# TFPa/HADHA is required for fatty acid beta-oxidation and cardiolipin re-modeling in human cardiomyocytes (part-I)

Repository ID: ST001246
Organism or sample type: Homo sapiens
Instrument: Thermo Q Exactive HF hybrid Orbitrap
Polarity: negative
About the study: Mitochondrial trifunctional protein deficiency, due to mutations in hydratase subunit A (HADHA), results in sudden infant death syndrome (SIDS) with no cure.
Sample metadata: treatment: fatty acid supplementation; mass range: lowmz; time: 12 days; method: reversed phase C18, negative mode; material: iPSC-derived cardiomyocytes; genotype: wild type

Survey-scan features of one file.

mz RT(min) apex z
852.4756 5.89 2.7e5 -
269.2486 5.89 2.2e5 -
818.5333 5.89 2.2e5 -
311.1688 5.89 2.2e5 -
102.9307 5.89 1.9e5 -
116.9196 5.89 1.7e5 -
898.6467 5.89 1.5e5 -
339.2328 5.89 1.3e5 -
212.0591 5.90 4.4e5 -
212.0524 5.90 1.5e5 -
367.2440 5.91 4.1e5 1
212.1268 5.91 3.2e5 -
171.1018 5.91 1.3e5 -
896.6399 5.92 7.4e5 1
803.6299 5.92 6.6e5 1
870.6241 5.92 4.4e5 1
709.5204 5.92 3.8e5 1
843.6614 5.92 3.1e5 1
882.6239 5.92 2.6e5 1
856.6075 5.92 2.1e5 1
118.0035 5.92 1.8e5 -
826.4716 5.92 1.6e5 1
808.5497 5.92 1.5e5 -
704.5514 5.92 1.5e5 -
379.2691 5.92 1.2e5 -
212.0999 5.92 1.2e5 -
612.5320 5.93 5.1e5 1
585.5137 5.93 2.6e5 1
473.2828 5.93 1.6e5 -
211.2304 5.93 1.2e5 -
888.5960 5.96 2.2e5 1
902.6120 5.96 1.5e5 1
123.0552 5.96 1.4e5 -
118.0399 5.97 4.6e5 -
871.6843 5.98 2.4e5 -
114.9351 5.98 1.8e5 -
226.0904 5.98 1.2e5 -
855.6646 5.99 4.2e5 1
854.6293 5.99 2.0e5 -
134.0348 5.99 2.1e5 -
869.6767 6.00 1.2e6 1
779.5802 6.00 1.6e5 -
764.5607 6.01 3.0e5 1
208.3500 6.01 1.2e5 -
434.3386 6.02 2.0e5 -
212.0966 6.02 1.3e5 -
212.0201 6.03 7.4e5 -
599.4903 6.03 1.4e5 1
171.1382 6.03 1.7e5 -
211.6561 6.03 1.3e5 -
141.0001 6.04 5.7e5 1
771.5655 6.04 2.2e5 -
114.9350 6.04 1.7e5 -
824.5804 6.04 1.2e5 -
212.1317 6.05 8.1e5 -
212.9239 6.05 1.4e5 -
212.0156 6.05 6.1e5 -
135.0348 6.05 2.0e5 -
770.5624 6.06 1.1e6 -
822.5795 6.06 2.5e5 1
714.5453 6.06 2.5e5 1
928.6279 6.06 2.1e5 1
549.5370 6.06 1.7e5 1
341.1277 6.06 1.2e5 -
239.0594 6.07 1.0e6 -
165.0400 6.07 6.3e5 -
612.5327 6.07 5.6e5 1
585.5135 6.07 4.2e5 1
313.0786 6.07 3.9e5 1
223.0278 6.07 3.6e5 -
709.5200 6.07 3.6e5 1
914.6114 6.07 2.8e5 1
119.0239 6.07 2.3e5 -
212.9270 6.07 1.9e5 -
211.2295 6.07 1.8e5 -
820.5886 6.07 1.6e5 -
420.3230 6.07 1.5e5 -
835.6179 6.07 1.5e5 -
240.0587 6.07 1.2e5 -
1100.2732 6.08 1.4e5 -
109.0395 6.09 3.8e5 -
872.6400 6.09 8.4e5 1
127.0001 6.09 7.5e5 -
112.9844 6.09 1.9e5 -
849.5973 6.09 1.2e5 -
800.5440 6.10 3.8e5 1
858.6235 6.10 3.3e5 1
582.5473 6.10 3.3e5 1
212.0557 6.10 2.1e5 -
107.0238 6.10 2.0e5 -
856.6449 6.10 2.0e5 1
563.3993 6.10 1.3e5 -
776.4993 6.10 1.2e5 -
776.5611 6.11 7.9e5 1
568.5316 6.11 3.2e5 1
139.0059 6.11 2.8e5 -
786.5298 6.11 2.5e5 1
146.9649 6.11 2.0e5 -
369.2410 6.11 1.9e5 -
148.0506 6.11 1.8e5 -
127.0001 6.12 8.8e5 -
212.1280 6.13 5.6e5 -
114.9350 6.13 2.1e5 -
215.8992 6.13 1.4e5 -
208.3507 6.14 1.5e5 -
602.5104 6.15 8.4e5 1
272.0962 6.15 1.7e5 -
880.6445 6.15 1.4e5 -
117.0446 6.15 1.4e5 -
701.5372 6.16 9.2e5 1
687.5212 6.16 7.4e5 1
625.5052 6.16 2.4e5 -
212.9265 6.16 2.0e5 -
211.2273 6.16 1.9e5 -
156.1394 6.16 1.5e5 -
152.6355 6.16 1.3e5 -
611.4900 6.16 1.3e5 -
405.3042 6.16 1.3e5 -
564.5360 6.16 8.8e5 1
212.1022 6.16 1.2e5 -
105.0446 6.17 1.2e5 -
601.5170 6.18 1.2e6 -
134.8935 6.18 8.0e5 -
186.1388 6.18 3.3e5 -
136.8905 6.18 2.2e5 -
844.4818 6.18 2.1e5 1
186.1441 6.18 1.7e5 -
255.0726 6.18 1.7e5 -
834.5643 6.18 1.5e5 -
697.4367 6.18 1.4e5 -
619.4623 6.18 1.4e5 -
819.6396 6.18 1.4e5 1
379.2690 6.18 1.3e5 -
715.5480 6.18 1.3e5 -
186.3898 6.18 1.2e5 -
826.5593 6.19 5.2e5 1
812.5443 6.19 4.3e5 1
577.4150 6.19 2.1e5 -
633.5578 6.19 1.2e5 -
146.0237 6.20 1.2e5 -
821.5909 6.21 2.3e5 -
782.5720 6.21 2.1e5 1
114.9350 6.21 1.7e5 -
311.1688 6.21 1.6e5 -
584.5185 6.21 1.5e5 -
465.3263 6.21 1.4e5 -
171.1018 6.21 1.4e5 -
870.6241 6.21 1.2e5 -
802.5152 6.22 1.2e5 -
215.8963 6.23 1.4e5 -
820.5876 6.23 3.9e5 -
331.2675 6.23 2.1e5 -
637.5055 6.24 9.6e5 1
394.2631 6.24 4.1e5 1
212.0221 6.24 2.6e5 -
845.6115 6.24 2.1e5 -
134.0349 6.24 2.0e5 -
116.9197 6.24 1.9e5 -
857.6772 6.24 1.9e5 1
473.2825 6.24 1.2e5 -
367.2440 6.25 7.3e5 -
116.9273 6.25 7.2e5 -
146.9649 6.25 4.4e5 -
889.7031 6.25 3.5e5 1
369.2409 6.25 3.1e5 -
804.6170 6.25 2.8e5 1
626.5272 6.25 2.2e5 -
627.4768 6.25 2.0e5 1
653.5508 6.25 1.9e5 1
875.6875 6.25 1.5e5 1
790.5982 6.25 1.4e5 1
751.5433 6.25 1.4e5 -
637.5609 6.25 1.3e5 -
838.5613 6.25 1.2e5 1
650.5738 6.25 2.9e5 1
122.0348 6.25 1.8e5 -
134.0348 6.27 1.8e5 -
212.9241 6.27 1.4e5 -
212.0158 6.28 6.9e5 1
211.2294 6.28 1.7e5 -
220.0197 6.28 1.3e5 -
794.5718 6.29 6.5e5 1
844.6074 6.29 4.6e5 -
139.0059 6.29 3.7e5 -
636.5581 6.29 3.3e5 -
755.5793 6.29 3.2e5 1
662.5738 6.29 2.3e5 1
676.5898 6.29 2.0e5 1
882.6605 6.29 1.8e5 1
279.2329 6.29 1.7e5 -
156.0557 6.29 1.6e5 -
294.1795 6.29 1.5e5 -
869.6494 6.29 1.4e5 -
379.2796 6.29 1.3e5 -
862.5539 6.29 1.3e5 -
677.5370 6.29 1.1e6 1
344.1354 6.29 9.9e5 1
836.5362 6.29 2.3e5 -
493.3590 6.29 2.1e5 1
368.2471 6.29 1.9e5 -
